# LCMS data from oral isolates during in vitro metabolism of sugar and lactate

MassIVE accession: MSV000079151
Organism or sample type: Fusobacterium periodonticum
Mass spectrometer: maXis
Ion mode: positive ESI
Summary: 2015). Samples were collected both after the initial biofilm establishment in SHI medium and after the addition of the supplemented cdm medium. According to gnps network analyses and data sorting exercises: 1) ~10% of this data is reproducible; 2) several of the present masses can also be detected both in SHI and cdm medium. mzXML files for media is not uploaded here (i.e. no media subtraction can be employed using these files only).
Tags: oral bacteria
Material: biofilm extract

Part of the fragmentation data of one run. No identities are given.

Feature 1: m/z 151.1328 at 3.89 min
91.057(515)
103.053(418)
105.071(1217)
106.073(366)
107.074(441)
110.003(381)
110.976(515)
111.010(388)
116.056(456)
120.079(441)
124.014(471)
128.019(523)
131.000(418)
132.002(418)
134.096(1583)
135.104(10000)
135.137(299)
136.107(441)
137.113(448)
146.027(523)
148.088(359)
151.130(1464)

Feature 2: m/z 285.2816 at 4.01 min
103.051(595)
125.066(376)
130.064(10000)
131.066(1384)
132.082(376)
133.080(363)
148.086(388)
153.085(357)
155.083(614)
159.090(720)
170.059(707)
173.009(382)
177.111(401)
183.120(357)
191.986(382)
193.016(370)
204.038(407)
213.102(426)
222.006(370)
228.122(388)
237.155(426)
262.933(413)

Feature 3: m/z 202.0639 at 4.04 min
91.058(940)
118.065(1771)
130.064(10000)
131.066(1689)
132.070(899)
134.991(1144)
139.054(1172)
149.041(872)
149.058(1008)
157.045(1035)
157.080(1539)
158.085(1771)
158.969(886)
165.034(1404)
166.046(1117)
168.962(1063)
171.054(1144)
180.060(1893)
183.077(1663)
189.063(1758)
191.065(1608)
193.028(1022)

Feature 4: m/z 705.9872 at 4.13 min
296.968(836)
355.009(687)
366.954(701)
371.965(731)
400.134(687)
417.965(836)
425.212(821)
434.488(970)
475.979(642)
538.027(731)
552.938(612)
554.948(671)
575.868(612)
582.554(776)
602.025(1343)
639.430(881)
639.958(746)
644.009(10000)
645.005(1925)
646.015(761)
686.004(717)
705.985(1462)

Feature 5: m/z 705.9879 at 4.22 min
170.957(1309)
251.128(1043)
297.074(1084)
361.772(1002)
411.810(1248)
445.034(941)
472.940(941)
473.987(961)
499.469(1248)
531.942(941)
547.038(1022)
550.572(1432)
555.519(961)
582.016(1759)
583.020(1207)
595.993(1227)
602.022(2495)
602.419(1104)
644.009(10000)
645.019(3130)
646.011(981)
705.978(2903)

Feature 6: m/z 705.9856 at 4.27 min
182.080(1271)
185.073(1177)
232.110(1365)
257.099(1129)
386.028(1082)
390.986(1035)
421.253(1365)
439.130(1129)
455.982(1035)
506.401(1153)
536.510(1342)
543.479(1129)
549.966(1106)
553.523(1129)
580.001(1271)
602.017(1600)
622.027(1035)
644.008(10000)
645.001(2754)
665.964(1342)
667.881(1224)
705.982(1506)

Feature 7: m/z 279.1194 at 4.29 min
116.106(1222)
121.086(1093)
130.065(1278)
141.037(1333)
147.063(1074)
147.093(1111)
167.035(1444)
175.086(2352)
189.021(2185)
189.049(1222)
203.121(1222)
207.043(1111)
208.037(1278)
212.942(1093)
225.040(2500)
226.005(1093)
230.953(1500)
231.112(10000)
236.068(1648)
255.079(1296)
266.069(1111)
279.118(1777)

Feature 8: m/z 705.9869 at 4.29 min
180.023(617)
202.947(506)
303.014(667)
362.132(518)
396.975(630)
415.019(728)
427.020(630)
471.418(605)
490.975(543)
491.562(827)
514.955(716)
515.085(593)
544.904(630)
560.319(518)
602.043(950)
603.050(642)
637.971(518)
644.010(10000)
645.010(1914)
646.014(630)
662.169(506)
705.991(1543)

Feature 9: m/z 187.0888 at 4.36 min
114.957(1070)
116.972(1193)
118.948(691)
118.969(680)
120.044(669)
120.053(847)
123.111(714)
128.049(714)
128.949(736)
128.981(703)
132.044(1282)
138.054(1115)
143.959(2029)
145.011(658)
152.066(691)
157.017(658)
158.086(680)
159.091(792)
164.933(691)
171.114(847)
175.083(736)
187.087(10000)

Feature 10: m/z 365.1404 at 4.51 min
130.070(7672)
137.045(7121)
142.022(9589)
158.928(9860)
207.022(7121)
210.909(10000)
215.059(9314)
243.095(7807)
252.971(7942)
262.988(7672)
263.996(8082)
266.974(8217)
273.078(8082)
286.078(7531)
303.236(9179)
308.988(9179)
311.010(8903)
317.196(9860)
322.964(9039)
336.205(8493)
338.047(9589)
347.194(7942)

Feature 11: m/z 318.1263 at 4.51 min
130.065(2000)
144.080(1248)
154.061(1980)
158.056(1129)
171.089(2416)
175.088(1129)
177.055(1287)
179.975(1525)
182.085(1287)
207.039(1387)
230.110(1387)
237.042(1307)
273.115(1168)
274.136(1129)
275.118(1129)
277.032(1643)
287.953(1149)
294.224(1387)
298.195(1248)
301.001(1228)
316.153(2317)
318.123(10000)

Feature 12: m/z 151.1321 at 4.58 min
93.055(467)
103.053(1061)
104.050(796)
105.031(562)
105.070(2517)
106.075(584)
107.047(605)
119.071(531)
120.082(1146)
122.093(711)
130.038(520)
130.952(404)
132.002(796)
132.939(531)
133.099(1030)
134.008(457)
134.096(3908)
135.104(10000)
135.165(404)
136.106(2133)
149.114(435)
151.131(3376)

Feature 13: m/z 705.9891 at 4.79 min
150.090(1083)
335.250(856)
337.974(912)
368.988(970)
409.455(798)
412.998(894)
422.512(798)
423.945(1236)
441.292(950)
443.071(1046)
490.847(912)
501.660(875)
518.021(798)
553.959(1064)
582.017(875)
623.040(1122)
632.814(856)
644.008(10000)
645.008(2891)
646.007(1521)
662.881(817)
667.943(1674)

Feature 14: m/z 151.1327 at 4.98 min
91.055(457)
94.062(347)
97.970(420)
100.989(347)
105.069(590)
106.071(324)
110.012(450)
111.012(383)
119.017(251)
120.080(1195)
121.064(487)
124.960(236)
128.986(450)
132.005(804)
134.059(332)
134.096(3275)
134.931(324)
135.105(10000)
136.107(1077)
137.089(383)
137.110(465)
151.129(2271)

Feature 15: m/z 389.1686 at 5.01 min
138.072(7440)
167.035(9887)
185.062(7888)
189.099(10000)
211.085(6999)
239.088(6551)
260.094(6885)
264.112(6778)
265.852(8001)
270.022(9553)
271.115(6444)
274.972(6885)
280.115(6778)
281.125(7220)
282.063(7333)
286.988(6551)
301.952(6778)
302.042(6999)
303.038(7220)
312.922(7333)
325.200(8884)
360.014(8663)

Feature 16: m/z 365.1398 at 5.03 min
105.065(1069)
133.060(1174)
148.071(1174)
171.038(1111)
175.921(1195)
176.984(1593)
202.891(1174)
223.059(1174)
232.988(1153)
235.140(1362)
238.973(1300)
242.971(1636)
250.098(1132)
268.940(1195)
274.020(1174)
280.998(1069)
309.132(1321)
310.091(1153)
310.137(1237)
319.099(1111)
340.187(1153)
365.135(10000)

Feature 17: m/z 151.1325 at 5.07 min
91.052(415)
93.076(477)
100.973(387)
103.051(443)
105.069(456)
106.063(387)
109.974(339)
112.004(339)
116.933(346)
117.064(297)
120.081(754)
122.100(436)
131.007(304)
132.082(422)
134.097(2760)
134.954(332)
135.103(10000)
135.983(304)
136.108(2199)
138.089(346)
149.114(408)
151.130(1909)

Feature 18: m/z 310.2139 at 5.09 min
110.104(484)
146.063(405)
155.068(383)
171.968(448)
193.137(441)
194.973(448)
203.083(397)
207.030(477)
214.056(542)
215.956(549)
223.984(412)
233.124(434)
250.177(10000)
251.122(506)
251.180(1561)
255.083(506)
269.273(462)
287.089(434)
291.200(419)
301.001(448)
308.271(390)
310.214(795)

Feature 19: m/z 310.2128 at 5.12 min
148.037(1624)
148.056(1040)
168.055(1168)
168.089(1058)
183.093(1186)
194.120(1095)
197.006(1040)
205.995(1040)
206.959(1168)
206.996(1150)
207.035(1022)
225.045(1150)
246.986(1077)
250.178(10000)
251.180(2974)
253.110(1150)
256.130(1241)
263.114(1022)
267.067(1077)
276.883(1132)
291.887(1223)
294.108(1113)

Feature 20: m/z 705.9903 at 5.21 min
209.048(1576)
314.039(1576)
334.926(1453)
357.857(1305)
367.102(1355)
466.054(1281)
485.917(1355)
509.459(1527)
515.659(1774)
522.610(1552)
531.946(1379)
548.916(1305)
553.504(1774)
560.927(1552)
580.476(1281)
588.409(1355)
602.034(2413)
620.296(1281)
644.009(10000)
644.999(2759)
649.321(1602)
705.996(2045)

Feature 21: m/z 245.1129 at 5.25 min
91.966(3229)
101.955(2638)
108.021(2521)
119.963(2402)
154.071(2600)
156.046(2206)
159.094(2323)
160.944(2087)
177.074(2285)
184.123(2678)
185.070(2442)
189.022(2442)
191.082(2600)
201.064(2206)
204.023(2126)
207.146(2481)
217.086(10000)
218.094(3504)
219.102(3072)
222.014(2402)
229.082(2166)
243.090(3190)

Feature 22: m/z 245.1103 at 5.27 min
106.034(1245)
120.081(1536)
136.915(1328)
144.002(1370)
146.003(1183)
154.074(1868)
169.972(1660)
170.048(1328)
189.021(1141)
189.134(1349)
190.063(1536)
191.088(1992)
201.145(1307)
202.072(1079)
204.080(1930)
212.008(1411)
217.089(2925)
218.098(3630)
219.020(1411)
237.164(1100)
243.092(1722)
245.106(10000)

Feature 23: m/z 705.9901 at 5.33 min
272.996(877)
327.036(818)
330.320(721)
341.039(858)
347.001(1189)
358.001(1501)
419.478(936)
475.007(721)
497.004(1130)
533.918(936)
541.986(877)
563.924(1130)
564.548(1384)
592.879(1130)
602.024(1715)
622.039(760)
643.775(1072)
644.006(10000)
645.018(2378)
645.084(1287)
689.030(916)
703.574(838)

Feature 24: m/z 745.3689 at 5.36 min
129.053(6223)
189.019(6112)
319.035(6445)
325.207(6001)
367.953(8112)
410.970(7446)
413.123(6001)
446.980(6112)
454.004(6112)
514.228(5779)
523.380(10000)
529.246(6223)
541.912(7446)
599.141(5665)
602.022(6445)
619.458(5333)
623.462(7332)
673.509(6445)
685.967(5444)
701.150(6667)
717.379(6001)
725.081(5444)

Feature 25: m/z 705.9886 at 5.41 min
184.080(1109)
211.151(1142)
298.940(783)
307.939(946)
325.979(832)
362.992(1028)
446.441(930)
484.878(750)
543.948(995)
550.909(1093)
554.727(767)
563.531(767)
570.959(881)
579.915(881)
602.022(783)
605.501(1028)
612.007(800)
644.004(10000)
645.014(1892)
646.006(1158)
681.310(767)
705.978(1909)

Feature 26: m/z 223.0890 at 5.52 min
101.950(1720)
136.115(995)
139.007(978)
139.054(1198)
152.116(1046)
158.956(1079)
167.177(1198)
168.115(1113)
173.051(995)
177.954(995)
180.951(1096)
189.129(995)
193.077(1198)
195.072(1265)
195.091(1467)
196.076(1754)
196.142(1096)
202.081(1113)
205.081(1686)
208.061(1619)
213.094(978)
223.085(10000)

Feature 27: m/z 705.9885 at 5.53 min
293.106(1053)
349.121(1075)
359.037(1162)
365.138(1162)
370.959(1096)
386.455(1644)
409.971(1228)
449.525(1140)
453.530(1294)
458.046(1075)
479.215(1075)
498.221(1184)
563.561(1206)
565.944(1075)
584.415(1338)
610.020(1118)
629.026(1096)
634.899(1184)
644.010(10000)
645.013(3093)
646.004(1140)
705.989(2720)

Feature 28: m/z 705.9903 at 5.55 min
171.069(1100)
184.078(1040)
308.292(1200)
358.856(1160)
364.997(1080)
370.171(1000)
415.116(1040)
487.533(1060)
502.097(1120)
508.970(1160)
518.248(1100)
531.947(1040)
545.132(980)
552.232(980)
578.876(1060)
623.006(1040)
636.977(1281)
642.388(960)
644.007(10000)
644.867(960)
645.013(2739)
705.985(1541)

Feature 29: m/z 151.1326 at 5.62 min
101.937(494)
103.053(405)
104.051(412)
105.071(627)
107.071(437)
108.079(336)
108.989(393)
109.077(329)
118.063(773)
119.069(310)
120.081(677)
122.016(336)
122.098(323)
128.981(386)
132.002(526)
133.095(418)
134.095(2552)
134.942(405)
135.104(10000)
136.107(1235)
138.932(291)
151.129(2375)

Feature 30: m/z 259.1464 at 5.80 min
103.053(3547)
111.075(3399)
129.069(2759)
131.000(3399)
135.090(4039)
165.972(2759)
169.164(2807)
173.158(3447)
179.963(4730)
183.091(2858)
183.115(3251)
184.097(3646)
195.089(3595)
199.074(3154)
216.137(2858)
229.096(10000)
232.092(2858)
238.045(3447)
243.113(3891)
244.117(7736)
245.138(3299)
257.246(3103)

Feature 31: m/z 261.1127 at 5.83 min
124.991(1011)
131.023(1069)
155.088(737)
173.111(809)
174.013(723)
179.974(1041)
187.125(723)
188.147(925)
201.024(751)
201.900(766)
207.016(867)
209.129(766)
214.916(795)
219.105(853)
229.104(795)
236.965(766)
240.940(1141)
244.160(781)
248.066(751)
255.121(896)
259.142(1401)
261.109(10000)

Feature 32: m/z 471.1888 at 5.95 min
129.039(1877)
135.946(1221)
184.975(1221)
187.093(1221)
194.998(1409)
204.032(1267)
247.875(1267)
254.032(1385)
255.115(1338)
277.148(1549)
281.102(1361)
299.140(1267)
310.978(1503)
316.991(1643)
349.110(1361)
350.345(1455)
361.969(1526)
367.107(1385)
404.201(1244)
415.076(1315)
454.161(1315)
471.183(10000)

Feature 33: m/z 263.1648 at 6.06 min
113.967(943)
136.075(1073)
147.962(862)
156.985(1219)
163.016(1041)
179.972(845)
180.921(992)
189.025(992)
191.014(862)
196.125(992)
198.984(878)
206.035(1171)
207.033(1626)
209.061(1252)
211.010(943)
219.181(845)
224.980(1057)
226.104(894)
233.115(911)
241.166(943)
261.109(3772)
263.162(10000)

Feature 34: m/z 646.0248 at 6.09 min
209.126(280)
265.090(312)
282.133(291)
306.032(389)
352.950(345)
360.218(312)
386.991(334)
394.983(340)
447.131(307)
475.328(362)
495.187(323)
498.083(323)
531.281(269)
531.511(356)
560.239(334)
561.757(318)
586.336(269)
591.542(296)
601.258(285)
603.099(263)
644.010(10000)
644.240(269)

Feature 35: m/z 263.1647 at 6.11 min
110.974(4885)
134.943(6628)
136.929(6743)
146.911(9533)
151.111(5582)
160.049(6862)
160.990(6046)
174.105(6280)
181.020(6395)
198.984(7326)
201.010(5000)
206.982(8023)
207.031(5349)
220.932(6046)
221.143(5234)
221.999(5115)
232.135(9303)
246.117(5115)
247.102(6743)
250.108(4885)
261.116(6510)
261.125(10000)

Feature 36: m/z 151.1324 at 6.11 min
94.062(329)
104.046(360)
105.066(663)
106.074(627)
110.978(241)
118.072(354)
120.080(586)
121.084(272)
122.093(339)
132.002(375)
132.080(262)
132.964(272)
134.096(3633)
135.104(10000)
135.938(216)
136.073(262)
136.109(1752)
136.994(247)
151.130(1469)

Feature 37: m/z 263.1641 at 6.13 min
95.065(1272)
116.985(1426)
119.961(965)
133.028(1096)
142.979(1470)
150.064(1470)
182.997(1031)
183.018(1228)
184.927(1404)
189.025(1360)
203.018(1272)
204.038(987)
204.994(1031)
211.979(1448)
221.963(1250)
225.049(1009)
227.014(1250)
241.930(1184)
243.070(1316)
249.004(1075)
261.135(1250)
263.160(10000)

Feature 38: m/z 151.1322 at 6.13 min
91.054(678)
103.055(404)
105.070(378)
106.065(507)
107.051(473)
107.070(721)
110.973(386)
116.939(447)
119.073(429)
119.974(318)
120.079(2096)
121.091(550)
126.963(550)
130.068(318)
132.002(447)
133.088(421)
134.097(6064)
134.998(378)
135.103(10000)
136.108(2259)
137.113(773)
151.131(3256)

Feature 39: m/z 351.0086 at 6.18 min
120.085(7652)
138.965(6174)
171.035(7159)
173.056(7408)
193.055(6174)
199.147(6299)
206.962(5925)
209.003(6174)
210.966(5433)
214.907(5677)
223.091(6916)
243.884(7035)
260.172(8766)
272.014(9010)
298.954(7532)
306.032(6299)
313.211(8274)
318.996(6791)
328.932(10000)
338.036(5308)
349.058(7408)
349.181(8393)

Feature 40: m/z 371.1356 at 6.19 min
192.955(5669)
211.031(6582)
213.041(5000)
228.057(7002)
247.936(5083)
266.927(4917)
290.081(4917)
306.074(5249)
316.095(6665)
327.995(5332)
330.096(5000)
333.071(6001)
333.976(5000)
338.995(10000)
340.001(8501)
348.993(4917)
351.016(5249)
354.103(5498)
355.957(5498)
360.033(5752)
360.974(5415)
369.210(5083)

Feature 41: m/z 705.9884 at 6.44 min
148.062(1012)
246.058(1071)
255.999(1091)
287.143(1111)
291.938(1230)
295.130(1389)
303.947(1190)
321.946(1071)
324.945(1091)
349.426(1210)
351.151(1012)
361.224(1151)
371.152(1151)
383.858(1349)
413.148(1270)
435.979(1012)
468.998(1290)
560.475(1131)
617.440(1190)
644.006(10000)
645.017(3750)
705.982(1885)

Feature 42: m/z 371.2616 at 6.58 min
113.002(6733)
130.927(6338)
174.134(6235)
201.982(7031)
208.023(5840)
214.983(6831)
223.017(8711)
229.928(8516)
250.980(5645)
259.078(5742)
310.986(5645)
320.669(7622)
333.013(7725)
334.016(5645)
338.001(6235)
339.997(5742)
349.003(10000)
351.248(6436)
353.158(5942)
354.264(5942)
358.442(5645)
358.984(7329)

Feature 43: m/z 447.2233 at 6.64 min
142.991(1520)
144.080(10000)
156.079(1520)
157.989(1123)
161.023(1498)
173.102(2180)
187.087(1498)
212.006(1212)
225.106(1476)
231.108(1278)
244.836(1212)
246.930(1652)
267.070(1278)
296.951(1982)
304.145(1278)
330.982(1190)
375.127(1300)
377.018(1212)
379.069(1146)
423.073(1146)
435.995(1366)
447.221(2269)

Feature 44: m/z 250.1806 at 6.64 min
130.063(5488)
133.097(7927)
138.981(4390)
145.026(5244)
153.026(5488)
160.924(4756)
166.940(4390)
170.014(5488)
171.059(6707)
185.932(5000)
188.946(5244)
189.022(10000)
193.907(5732)
203.941(5732)
219.014(6220)
226.041(6585)
227.081(6341)
227.105(5610)
229.130(5732)
230.957(5732)
234.927(5976)
245.041(6829)

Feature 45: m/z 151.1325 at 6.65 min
91.052(328)
99.948(406)
103.055(355)
105.068(617)
106.063(211)
107.074(306)
110.972(283)
119.060(261)
119.078(283)
120.081(283)
121.088(328)
122.095(322)
132.006(406)
134.096(2983)
135.104(10000)
136.106(911)
137.113(278)
146.032(322)
148.037(239)
149.122(422)
151.129(2556)

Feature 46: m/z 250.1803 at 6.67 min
106.036(1368)
127.008(983)
130.936(1176)
130.998(828)
133.102(809)
134.105(963)
139.961(1002)
143.995(848)
151.028(1387)
165.987(1272)
171.061(1021)
179.103(1021)
192.176(1118)
192.911(1272)
207.035(925)
207.108(983)
225.034(906)
227.033(1137)
227.128(1483)
230.926(944)
243.968(906)
250.177(10000)

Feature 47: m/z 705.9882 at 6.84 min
372.825(1049)
385.227(974)
438.980(1049)
463.052(955)
498.043(1030)
534.488(974)
540.149(1329)
551.947(936)
555.215(899)
555.886(899)
558.286(1030)
565.556(1030)
576.752(917)
583.170(936)
592.322(899)
593.534(1479)
603.020(1124)
622.024(1329)
644.005(10000)
645.007(1779)
656.910(955)
691.017(1068)

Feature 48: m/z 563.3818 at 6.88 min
189.023(1451)
197.130(1315)
255.945(1814)
262.911(1315)
276.966(1610)
295.031(1338)
318.662(1315)
329.149(1315)
332.222(1157)
333.958(1157)
335.011(1293)
344.038(1497)
444.010(1882)
465.457(1632)
474.414(1678)
478.131(1473)
488.017(1179)
496.011(1315)
505.327(1315)
535.018(1247)
541.996(1338)
563.378(10000)

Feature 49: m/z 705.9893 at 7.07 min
265.080(1616)
296.986(1555)
306.127(1555)
344.954(1677)
357.952(1586)
401.102(1555)
402.918(2378)
421.953(1830)
522.015(1860)
547.580(1647)
547.901(1830)
563.531(2500)
567.764(1799)
571.141(2164)
574.427(2651)
577.933(1586)
615.046(1799)
635.677(2012)
641.798(2256)
644.011(10000)
645.010(2590)
705.980(1586)

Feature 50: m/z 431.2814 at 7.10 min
136.062(889)
138.000(673)
145.081(673)
155.068(661)
166.090(699)
179.005(788)
189.021(635)
209.126(750)
271.210(801)
279.053(686)
281.062(724)
299.064(597)
313.204(864)
315.151(648)
331.866(750)
339.003(623)
345.228(813)
372.945(737)
377.022(673)
387.140(750)
393.221(737)
431.276(10000)

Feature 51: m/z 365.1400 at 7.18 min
101.953(1111)
124.072(1366)
152.052(1180)
159.107(1204)
171.061(1157)
177.909(1227)
196.030(1180)
235.107(1296)
242.190(1412)
258.086(1343)
266.970(1296)
271.004(1320)
303.965(1597)
312.018(1389)
322.182(1320)
322.225(1204)
323.158(1343)
324.993(1296)
332.117(1204)
341.190(1759)
341.224(1343)
365.137(10000)

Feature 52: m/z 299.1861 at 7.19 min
93.069(1295)
107.082(1318)
123.085(1318)
130.068(1364)
164.113(1159)
170.056(1250)
177.008(1114)
199.144(1068)
213.914(1364)
231.041(1477)
239.133(1023)
257.016(1432)
257.157(1659)
257.242(1091)
258.250(1136)
266.937(1250)
279.007(1205)
281.072(1068)
283.194(1205)
291.011(1273)
294.959(1091)
299.183(10000)

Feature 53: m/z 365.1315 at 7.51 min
100.995(836)
105.002(734)
210.923(904)
216.908(723)
249.054(587)
265.943(734)
274.946(610)
281.082(746)
282.993(1311)
286.102(656)
291.065(587)
303.888(701)
318.225(576)
320.003(587)
322.010(678)
322.093(633)
323.086(576)
331.138(656)
332.013(610)
344.082(802)
345.198(904)
365.127(10000)

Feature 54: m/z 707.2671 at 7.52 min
132.045(1376)
184.070(801)
206.979(993)
207.787(1150)
238.955(889)
276.202(819)
279.982(784)
365.125(10000)
366.128(5190)
367.166(836)
382.113(784)
442.824(889)
451.828(958)
515.877(784)
536.178(784)
553.084(784)
602.014(1202)
625.114(854)
644.009(2683)
645.011(801)
645.994(1219)
650.144(854)

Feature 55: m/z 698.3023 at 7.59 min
191.074(1210)
295.102(1119)
413.258(1141)
427.963(1119)
451.849(1096)
458.171(2009)
459.166(1598)
459.200(1165)
460.179(1073)
460.435(1119)
471.224(1096)
519.064(1165)
545.984(1096)
549.957(1119)
553.107(1210)
617.856(1096)
626.124(1141)
668.263(1187)
669.261(1096)
670.259(1119)
695.361(1370)
698.300(10000)

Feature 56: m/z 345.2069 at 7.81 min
98.985(1018)
147.114(768)
163.077(868)
188.913(952)
195.039(968)
202.996(751)
206.213(918)
217.183(918)
218.099(918)
230.026(935)
251.173(851)
258.982(835)
262.895(835)
275.911(868)
277.009(1135)
301.026(918)
305.170(1603)
313.204(835)
329.232(851)
343.193(1202)
343.225(801)
345.203(10000)

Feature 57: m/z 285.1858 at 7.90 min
131.000(2468)
136.932(1008)
148.016(1566)
174.149(1202)
197.102(1245)
207.044(1674)
211.210(1094)
223.020(1030)
224.235(1052)
226.952(1459)
229.061(1073)
241.126(1566)
242.038(1416)
243.236(1888)
248.879(1481)
261.155(1180)
265.217(1030)
267.207(1245)
268.304(1459)
269.065(1309)
280.945(1716)
285.182(10000)

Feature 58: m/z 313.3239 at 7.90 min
119.086(1235)
120.999(1216)
142.156(2800)
144.088(1235)
147.119(1062)
149.054(1100)
151.018(1177)
161.096(1139)
172.176(984)
174.039(1255)
179.106(1274)
185.119(1216)
199.051(1371)
201.197(984)
231.072(1023)
234.125(1274)
242.196(1004)
256.854(1062)
280.245(1255)
293.014(1525)
295.200(1351)
313.320(10000)

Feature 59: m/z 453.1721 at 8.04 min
107.968(6894)
134.943(7030)
162.917(7297)
211.872(8784)
235.119(6352)
235.971(8382)
241.818(7568)
259.126(8648)
281.195(9729)
300.919(7568)
326.986(6487)
328.402(10000)
355.205(7703)
355.317(6352)
359.233(6623)
361.239(6352)
391.979(6759)
399.139(7165)
411.823(7165)
437.218(6487)
451.202(6352)
451.274(8110)

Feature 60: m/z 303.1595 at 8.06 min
142.067(965)
153.861(1047)
157.027(1376)
171.119(1396)
185.130(965)
193.005(1232)
194.110(1150)
209.994(1273)
223.157(1027)
229.161(1376)
246.158(1273)
251.182(1068)
257.233(1006)
258.147(1191)
260.933(1171)
263.162(1150)
279.120(1212)
284.123(1027)
285.059(1109)
285.224(1376)
287.238(986)
303.156(10000)

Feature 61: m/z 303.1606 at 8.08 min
117.071(7929)
121.101(7129)
124.112(8044)
128.065(6784)
134.989(7929)
140.914(7589)
157.106(10000)
165.076(5518)
168.947(10000)
220.055(5748)
223.996(5978)
227.015(6093)
228.916(6553)
247.130(8734)
249.121(6208)
251.157(9079)
256.101(5863)
276.883(5748)
277.009(7359)
284.200(6899)
288.970(6208)
301.181(5863)

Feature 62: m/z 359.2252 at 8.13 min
140.916(463)
144.925(479)
185.113(607)
199.979(503)
205.935(463)
207.042(495)
212.049(391)
215.117(407)
273.141(519)
283.209(527)
292.990(495)
293.181(399)
297.243(567)
310.989(415)
318.971(431)
323.931(598)
329.684(575)
336.994(447)
339.003(447)
356.703(479)
357.205(798)
359.223(10000)

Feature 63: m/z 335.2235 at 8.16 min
135.116(6049)
145.108(7530)
151.043(6668)
156.885(6174)
159.087(6668)
168.061(5433)
173.098(6543)
199.942(7781)
207.088(6421)
209.003(8397)
215.191(7037)
240.236(9256)
257.192(6790)
258.022(6296)
278.967(7283)
283.050(9256)
291.092(7781)
296.883(5433)
302.225(10000)
313.201(5555)
319.249(8762)
333.195(5433)
